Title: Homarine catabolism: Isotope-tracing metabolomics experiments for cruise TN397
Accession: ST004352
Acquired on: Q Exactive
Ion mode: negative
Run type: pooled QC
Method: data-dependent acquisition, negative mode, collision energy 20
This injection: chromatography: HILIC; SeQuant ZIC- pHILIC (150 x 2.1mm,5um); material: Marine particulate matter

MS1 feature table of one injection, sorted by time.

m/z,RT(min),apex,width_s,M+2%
198.0782,8.46,1.1e5,2,-
119.0241,8.46,1.1e5,1,-
96.0556,8.46,1.1e5,5,-
200.0938,8.46,1.1e5,2,-
61.0173,8.48,3.8e5,3,-
94.9239,8.48,1.2e5,7,-
61.1152,8.49,1.5e5,2,-
167.0125,8.50,1.2e5,41,-
75.0076,8.57,5.3e5,50,-
151.0253,8.57,3.6e5,37,-
61.0172,8.57,3.1e5,3,-
130.9563,8.57,2.3e5,27,-
122.0348,8.57,1.1e5,1,-
134.8937,8.58,2.8e5,32,-
61.1153,8.58,1.6e5,1,-
92.0242,8.60,3.1e5,24,-
61.0011,8.60,1.3e5,2,-
91.0290,8.61,3.7e5,17,-
61.1153,8.63,1.4e5,2,-
61.0166,8.66,2.5e5,3,-
157.9074,8.66,1.7e5,30,-
122.0349,8.68,1.1e5,3,-
208.9342,8.68,6.9e5,41,-
244.0827,8.68,3.5e5,21,-
155.9103,8.68,2.1e5,28,-
210.9313,8.69,3.0e5,39,-
61.0166,8.70,3.8e5,2,-
180.0521,8.72,2.2e5,11,-
61.0173,8.73,2.3e5,2,-
122.0349,8.73,1.2e5,2,-
61.0009,8.73,1.6e5,5,-
95.9790,8.74,4.2e5,37,-
122.0348,8.76,1.2e5,2,-
120.0557,8.76,1.5e5,6,-
61.1153,8.77,1.1e5,3,-
61.0006,8.78,1.7e5,10,-
154.0171,8.79,1.5e5,32,-
61.0165,8.79,2.5e5,4,-
61.0174,8.79,1.8e5,1,-
132.0557,8.80,2.9e5,5,-
122.0349,8.82,1.2e5,4,-
115.0753,8.84,1.4e5,48,-
91.0290,8.86,2.6e5,2,-
61.0169,8.86,2.2e5,2,-
61.0173,8.94,1.7e5,2,-
61.0167,8.95,3.0e5,2,-
246.0572,8.96,5.2e5,101,-
137.9396,8.96,2.3e5,14,-
186.0182,8.96,1.5e5,11,-
132.0557,8.99,3.0e5,13,-
91.0290,9.02,3.5e5,15,-
122.0348,9.02,1.2e5,2,-
124.0506,9.02,1.1e5,97,-
61.0166,9.03,3.5e5,2,-
75.0075,9.03,2.8e5,22,-
61.0173,9.04,2.2e5,3,-
196.0645,9.04,1.6e5,90,-
248.0541,9.10,2.0e5,100,-
94.9239,9.11,3.1e5,34,-
61.0167,9.11,3.8e5,2,-
61.0173,9.12,2.1e5,1,-
94.9239,9.14,3.2e5,86,-
137.9396,9.14,1.6e5,22,-
91.0290,9.16,1.9e5,1,-
91.0290,9.18,2.3e5,5,-
61.0165,9.19,2.5e5,1,-
61.0174,9.25,2.1e5,2,-
61.0166,9.25,3.7e5,3,-
87.9714,9.38,2.1e5,14,-
132.0557,9.38,3.0e5,17,-
92.0242,9.38,2.4e5,16,-
61.0173,9.39,1.8e5,1,-
91.0290,9.40,2.1e5,1,-
61.0167,9.41,3.1e5,2,-
89.9685,9.43,1.6e5,14,-
91.0290,9.45,2.2e5,6,-
87.9714,9.46,2.6e5,6,-
135.9441,9.46,2.5e5,19,-
80.9156,9.46,4.0e5,1,-
112.9220,9.47,1.5e5,37,-
80.9156,9.48,3.5e5,1,-
61.0173,9.49,1.5e5,3,-
80.9156,9.50,3.8e5,3,-
89.9685,9.52,1.9e5,5,-
87.9714,9.53,2.9e5,2,-
110.9249,9.54,2.0e5,41,-
152.9949,9.54,1.7e5,11,-
132.0557,9.57,3.5e5,2,-
91.0290,9.57,2.3e5,5,-
110.9249,9.58,2.0e5,2,-
80.9156,9.58,3.9e5,17,-
61.0173,9.58,2.1e5,3,-
110.9249,9.59,1.8e5,1,-
61.0166,9.60,2.7e5,3,-
91.0290,9.61,1.9e5,7,-
130.9563,9.61,1.7e5,29,-
95.9790,9.66,2.0e5,30,-
61.0167,9.66,1.3e5,1,-
110.9249,9.71,2.0e5,6,-
123.9482,9.74,1.3e5,15,-
61.0167,9.76,1.6e5,4,-
92.0242,9.79,2.6e5,37,-
91.0290,9.79,1.9e5,4,-
61.0173,9.79,1.3e5,1,-
244.0826,9.81,4.2e5,12,-
80.9156,9.83,2.7e5,2,-
61.0166,9.87,1.7e5,2,-
80.9156,9.88,2.9e5,2,-
91.0290,9.89,2.1e5,16,-
121.0509,9.89,2.8e5,2,-
145.0510,9.89,2.4e5,3,-
133.0509,9.89,2.2e5,3,11
90.0086,9.89,1.3e5,3,-
163.0617,9.89,1.1e5,3,-
132.0557,9.90,5.0e5,2,-
131.0353,9.90,2.5e5,3,-
118.0400,9.90,1.9e5,3,-
171.0669,9.90,1.7e5,2,-
157.0512,9.90,1.4e5,3,-
147.0667,9.90,1.4e5,2,-
160.8412,9.90,1.3e5,2,-
162.8383,9.90,1.2e5,2,-
61.0173,9.90,1.2e5,1,-
65.0133,9.91,1.6e5,33,-
130.9563,9.93,1.7e5,8,-
61.0174,9.96,1.5e5,1,-
110.9249,9.96,2.3e5,16,-
61.0166,9.96,2.2e5,4,-
132.0557,9.99,3.7e5,3,-
121.0509,9.99,3.2e5,2,-
109.0396,9.99,3.1e5,8,-
78.9177,9.99,2.6e5,17,-
148.0507,9.99,1.4e5,4,-
122.0349,9.99,1.3e5,5,-
66.0085,9.99,1.2e5,3,-
257.9391,10.01,3.4e5,14,-
162.0955,10.01,2.5e5,11,-
110.9249,10.01,2.3e5,2,-
123.9482,10.01,2.1e5,22,-
92.0242,10.04,1.8e5,4,-
61.0174,10.04,1.2e5,3,-
110.9249,10.05,2.2e5,3,-
289.0699,10.06,2.4e5,10,-
61.0167,10.07,1.4e5,1,-
167.0125,10.09,2.2e5,23,-
110.9249,10.10,2.2e5,3,-
78.9177,10.12,1.5e5,9,-
91.0290,10.14,1.5e5,7,-
61.0165,10.15,1.3e5,2,-
61.0174,10.16,1.2e5,1,-
92.0242,10.19,2.0e5,7,-
61.0165,10.23,1.2e5,5,-
92.0242,10.24,1.6e5,3,-
110.9249,10.25,2.5e5,10,-
154.0171,10.27,6.0e5,15,-
91.0290,10.27,2.0e5,2,-
132.0557,10.28,3.3e5,2,-
121.0509,10.28,3.2e5,1,-
92.0243,10.28,2.0e5,9,-
78.9177,10.28,1.8e5,7,-
122.0349,10.28,1.6e5,1,-
66.0085,10.28,1.5e5,1,-
108.9187,10.28,1.4e5,29,-
116.0029,10.28,1.1e5,54,-
91.0290,10.30,1.4e5,2,-
107.0433,10.32,1.1e5,14,-
61.0165,10.36,1.4e5,3,-
110.9249,10.37,2.7e5,9,-
61.0173,10.37,1.2e5,3,-
108.9187,10.42,1.5e5,7,-
125.9453,10.42,2.7e5,34,-
92.0242,10.43,1.8e5,10,-
110.9249,10.45,2.6e5,3,-
132.0557,10.46,1.9e5,10,-
91.0290,10.46,1.5e5,11,-
106.9216,10.46,1.6e5,33,-
108.9187,10.47,1.6e5,4,-
167.0203,10.47,1.6e5,13,-
61.0173,10.49,1.5e5,2,-
61.0166,10.49,1.6e5,2,-
106.9216,10.50,1.6e5,4,-
61.0166,10.52,1.6e5,1,-
160.0607,10.55,1.2e5,8,-
330.4815,10.55,1.2e5,25,-
197.9727,10.55,3.6e5,32,-
145.0689,10.56,1.7e5,9,-
462.9898,10.56,1.4e5,32,-
61.0172,10.57,1.2e5,4,-
106.9216,10.61,1.7e5,5,-
328.4844,10.61,1.1e5,28,-
108.9187,10.62,1.7e5,14,-
301.9828,10.62,1.3e5,30,-
329.4830,10.63,1.4e5,25,-
144.8688,10.63,1.8e5,59,-
106.9216,10.63,1.7e5,6,-
123.9483,10.64,3.1e5,36,-
125.9453,10.64,3.1e5,15,-
195.9757,10.64,6.9e5,31,-
74.9390,10.64,6.7e5,51,-
89.9685,10.64,6.3e5,49,-
